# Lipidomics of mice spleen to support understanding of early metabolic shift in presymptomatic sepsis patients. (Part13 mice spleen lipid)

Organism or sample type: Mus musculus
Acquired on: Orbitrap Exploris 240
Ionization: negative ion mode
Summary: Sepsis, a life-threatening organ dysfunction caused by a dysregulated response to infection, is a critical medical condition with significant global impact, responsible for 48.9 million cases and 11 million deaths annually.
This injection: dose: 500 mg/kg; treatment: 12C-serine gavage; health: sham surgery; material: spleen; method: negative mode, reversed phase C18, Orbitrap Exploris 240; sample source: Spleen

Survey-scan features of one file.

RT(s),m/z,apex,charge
188,505.051,6.8e5,-
188,298.047,4.0e5,-
189,473.270,2.2e6,1
189,717.105,1.2e6,1
189,632.181,4.3e5,1
189,447.063,3.6e5,-
189,235.926,2.7e5,-
189,772.453,2.6e5,-
189,541.257,2.4e5,-
189,325.184,2.1e6,1
189,311.169,1.9e6,1
189,421.226,1.4e6,1
189,339.200,1.2e6,1
189,297.153,8.8e5,1
189,808.572,8.5e5,1
189,502.223,6.2e5,1
189,457.226,5.9e5,1
189,265.148,5.5e5,-
189,791.583,5.4e5,1
189,277.184,5.4e5,-
189,821.115,4.9e5,1
189,840.488,4.0e5,1
189,843.489,4.0e5,1
189,291.200,4.0e5,-
189,293.179,3.5e5,-
189,445.275,3.2e5,1
189,523.252,2.8e5,-
189,309.174,2.7e5,-
189,353.200,2.4e5,-
189,781.554,2.3e5,-
189,305.215,2.2e5,-
189,837.490,2.1e5,-
189,248.900,2.1e5,-
190,731.066,1.2e6,1
190,403.306,5.3e5,1
190,700.168,4.0e5,1
190,570.211,3.4e5,-
190,739.567,3.1e5,1
190,281.249,2.8e5,-
190,803.105,2.2e5,1
190,508.876,2.2e5,-
190,371.066,1.5e6,1
190,625.166,5.6e5,1
190,300.026,3.2e5,-
190,417.071,3.2e5,-
190,581.048,2.9e5,-
190,457.297,2.7e5,1
191,597.079,1.6e6,1
191,299.026,1.4e6,-
191,519.104,6.8e5,1
191,669.120,4.1e5,-
191,859.459,2.8e5,1
191,357.013,2.6e5,1
191,777.071,2.1e5,1
192,206.973,2.0e6,-
192,492.195,6.0e5,1
192,707.076,2.9e5,-
192,431.032,2.4e5,-
192,221.025,2.2e5,-
192,785.092,9.8e5,1
192,522.135,6.8e5,-
192,631.078,6.7e5,-
192,710.095,5.5e5,-
192,754.075,5.3e5,1
192,633.075,3.2e5,-
192,210.950,3.2e5,-
192,493.241,2.8e5,-
193,744.046,1.0e6,-
193,684.061,9.7e5,-
193,746.045,6.2e5,-
193,686.060,5.3e5,-
193,645.132,4.0e5,-
194,678.027,2.5e5,-
194,710.050,1.5e6,1
194,704.016,8.9e5,-
194,699.107,7.2e5,-
194,676.027,6.4e5,-
194,670.118,4.3e5,-
195,1223.271,2.1e6,1
195,735.996,2.1e6,1
195,463.095,2.0e6,1
195,593.122,1.2e6,-
195,594.122,7.7e5,-
195,729.098,6.3e5,-
195,589.070,5.4e5,-
195,627.029,5.1e5,-
195,732.035,2.6e5,-
195,227.494,2.5e5,-
196,491.090,1.4e6,1
196,598.130,1.4e6,1
196,507.121,1.1e6,1
196,1200.192,1.1e6,1
196,203.074,7.2e5,-
196,625.030,6.2e5,-
196,201.071,5.1e5,-
196,686.003,3.6e5,-
196,635.059,3.4e5,-
196,310.931,2.4e5,-
196,461.116,2.0e6,1
196,607.137,1.8e6,1
196,668.033,8.2e5,1
196,513.072,6.9e5,-
196,730.039,5.7e5,-
196,720.010,5.4e5,1
196,748.044,4.9e5,-
196,1198.206,4.2e5,1
196,701.085,3.7e5,1
196,695.032,3.2e5,-
196,830.135,2.8e5,-
196,636.132,2.4e5,-
197,618.057,6.3e5,-
197,693.035,5.6e5,-
197,623.108,4.7e5,1
197,678.062,4.4e5,-
197,684.006,4.4e5,-
197,685.003,4.4e5,-
197,719.092,3.5e5,-
197,848.058,3.5e5,1
197,597.101,3.1e5,-
198,649.131,1.4e6,-
198,746.118,7.5e5,1
198,683.006,6.2e5,-
198,831.132,3.3e5,-
198,871.980,2.6e5,-
198,745.117,8.0e5,-
198,829.134,4.5e5,-
198,869.982,2.3e5,-
198,657.067,2.1e5,-
199,734.018,1.1e6,1
199,861.086,3.9e5,1
200,754.076,4.1e5,1
200,493.242,2.8e5,-
200,235.926,2.3e5,-
200,731.066,1.7e6,1
200,744.047,1.1e6,1
200,641.107,9.8e5,1
200,821.116,7.0e5,-
200,935.108,6.9e5,1
200,937.091,6.0e5,1
200,822.117,6.0e5,1
200,956.010,4.2e5,1
200,803.106,3.6e5,-
200,859.091,3.3e5,1
200,804.105,3.2e5,1
200,945.981,2.8e5,1
200,857.093,2.7e5,1
200,884.112,2.2e5,1
201,671.099,1.6e6,1
201,785.092,1.3e6,1
201,256.955,4.0e5,-
201,757.075,3.4e5,1
201,734.098,3.2e5,1
202,787.070,1.3e6,1
202,797.961,9.7e5,1
202,795.964,8.8e5,1
202,805.992,6.8e5,1
202,707.076,5.9e5,1
202,681.082,5.5e5,-
202,833.073,3.5e5,1
202,689.974,2.7e5,1
202,833.938,2.5e5,1
203,219.845,4.0e5,-
203,221.843,2.6e5,-
205,640.036,7.3e5,1
205,630.007,7.2e5,1
206,621.111,2.2e6,1
206,634.002,2.3e5,-
206,581.140,1.9e6,1
206,645.131,3.4e5,1
206,755.074,3.2e5,-
207,203.087,1.2e6,-
207,297.047,9.0e5,-
207,699.106,5.0e5,1
207,670.116,4.7e5,-
207,769.031,4.3e5,1
207,491.090,3.6e5,-
207,694.055,2.5e5,-
207,1314.159,2.3e5,-
207,814.012,2.1e5,-
207,589.070,1.8e6,1
207,717.105,1.6e6,1
207,743.139,1.1e6,-
207,1223.271,1.1e6,1
207,639.127,1.1e6,-
207,744.139,9.1e5,-
207,1207.259,8.4e5,1
207,745.138,8.2e5,-
207,640.129,7.4e5,-
207,1115.211,6.7e5,1
207,449.043,6.4e5,-
207,701.027,6.2e5,1
207,1274.193,5.9e5,1
207,203.074,5.0e5,-
207,373.045,4.8e5,-
207,796.008,4.3e5,1
207,651.040,4.1e5,-
207,771.112,3.8e5,1
207,1247.230,3.7e5,1
207,761.149,3.4e5,-
207,1262.151,3.4e5,-
